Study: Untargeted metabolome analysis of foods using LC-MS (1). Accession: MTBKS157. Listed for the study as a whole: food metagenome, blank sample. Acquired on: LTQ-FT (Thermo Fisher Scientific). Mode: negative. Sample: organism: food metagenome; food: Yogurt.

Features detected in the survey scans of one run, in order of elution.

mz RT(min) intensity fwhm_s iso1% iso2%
793.134 11.35 2.8e5 6 - -
795.131 11.35 1.8e5 6 - -
813.192 11.35 1.8e5 6 - -
943.255 11.35 8.2e4 8 - -
891.284 11.35 6.7e4 6 - -
789.164 11.35 6.1e4 28 - -
552.421 11.35 5.0e4 21 - -
729.230 11.38 1.8e6 13 23 5
781.202 11.38 9.9e5 8 24 7
439.086 11.38 7.7e5 8 12 -
539.139 11.38 3.9e5 9 19 29
683.226 11.38 2.9e5 16 25 -
881.255 11.38 2.5e5 8 30 29
1123.322 11.38 1.2e5 9 - -
719.201 11.41 1.2e7 34 26 32
1061.322 11.41 2.8e5 25 33 26
613.818 11.41 5.8e4 8 - -
1403.441 11.41 5.4e4 28 91 -
377.092 11.48 8.5e4 32 - -
377.085 11.51 2.1e7 30 12 32
580.166 11.51 8.7e4 27 27 36
377.079 11.54 6.7e4 27 22 36
377.077 11.54 5.8e4 16 26 42
690.565 11.54 5.5e4 10 - -
377.095 11.54 4.5e4 28 32 18
789.209 11.54 4.4e4 12 - -
719.183 11.58 1.1e5 28 - -
719.174 11.58 5.7e4 19 - -
215.033 11.62 8.1e4 9 - -
690.583 11.62 6.2e4 17 - -
902.270 11.65 4.2e4 28 - -
292.072 11.69 4.7e4 26 - -
976.307 11.72 7.0e5 20 30 25
634.189 11.72 5.5e5 25 19 29
557.150 11.72 6.6e4 25 27 34
690.573 11.72 6.2e4 18 - -
215.033 11.76 1.6e5 8 - -
880.308 11.76 5.5e4 14 36 26
217.030 11.76 5.2e4 16 - -
789.219 11.76 5.0e4 14 - -
1074.332 11.76 4.3e4 18 67 -
690.542 11.79 6.2e4 34 - -
1245.393 11.79 4.9e4 16 45 -
942.309 11.82 4.7e4 14 39 -
642.166 11.85 7.0e5 18 19 4
1038.307 11.85 4.3e5 16 36 10
1123.321 11.85 3.9e5 16 44 13
300.049 11.85 1.6e5 20 10 -
1294.382 11.85 1.4e5 12 101 -
495.112 11.85 1.0e5 26 16 -
974.323 11.85 9.8e4 20 38 -
516.976 11.85 5.4e4 52 - -
1251.875 11.85 5.3e4 12 82 -
781.201 11.89 4.7e6 16 22 5
696.189 11.89 2.8e5 18 23 8
843.104 11.89 7.3e4 83 - -
632.205 11.89 6.8e4 26 22 -
1123.823 11.89 6.4e4 12 - -
984.284 11.89 6.0e4 20 41 -
1161.279 11.89 6.0e4 14 64 -
562.076 11.89 5.7e4 68 - -
513.123 11.89 5.5e4 18 - -
612.650 11.89 5.1e4 85 - -
1074.834 11.89 4.5e4 18 - -
439.085 11.92 5.8e6 18 10 2
277.033 11.92 1.3e5 20 - -
917.136 11.92 6.7e4 14 30 -
613.839 11.92 6.0e4 20 - -
967.429 11.92 5.8e4 81 - -
519.214 11.92 5.8e4 70 - -
1359.917 11.92 5.5e4 6 85 -
677.026 11.92 5.0e4 77 - -
537.063 11.95 1.4e5 33 12 -
613.828 11.95 6.9e4 16 - -
690.552 11.95 6.6e4 14 - -
575.019 11.95 6.5e4 43 - -
535.152 11.95 6.2e4 20 26 -
689.192 11.95 5.7e4 18 37 37
1188.856 11.95 5.4e4 8 118 -
217.030 11.95 5.3e4 14 - -
751.192 11.95 5.1e4 12 - -
789.200 11.95 5.1e4 16 - -
552.446 11.95 4.7e4 18 - -
912.273 11.99 6.3e5 14 33 9
650.215 11.99 5.1e5 26 24 4
850.272 11.99 4.3e5 16 27 27
1254.394 11.99 8.8e4 12 50 -
1107.377 11.99 4.3e4 10 - -
1169.379 11.99 4.2e4 10 53 -
570.156 12.02 2.3e5 15 17 -
1043.343 12.02 2.2e5 10 35 16
981.343 12.02 1.3e5 12 30 28
472.179 12.02 5.5e4 15 - -
1004.220 12.02 4.3e4 12 44 -
639.225 12.05 2.2e5 12 22 33
701.225 12.05 2.2e5 12 19 -
508.156 12.05 1.8e5 14 16 31
832.295 12.05 1.6e5 10 24 -
1174.414 12.05 1.3e5 10 40 16
770.294 12.05 9.5e4 10 - -
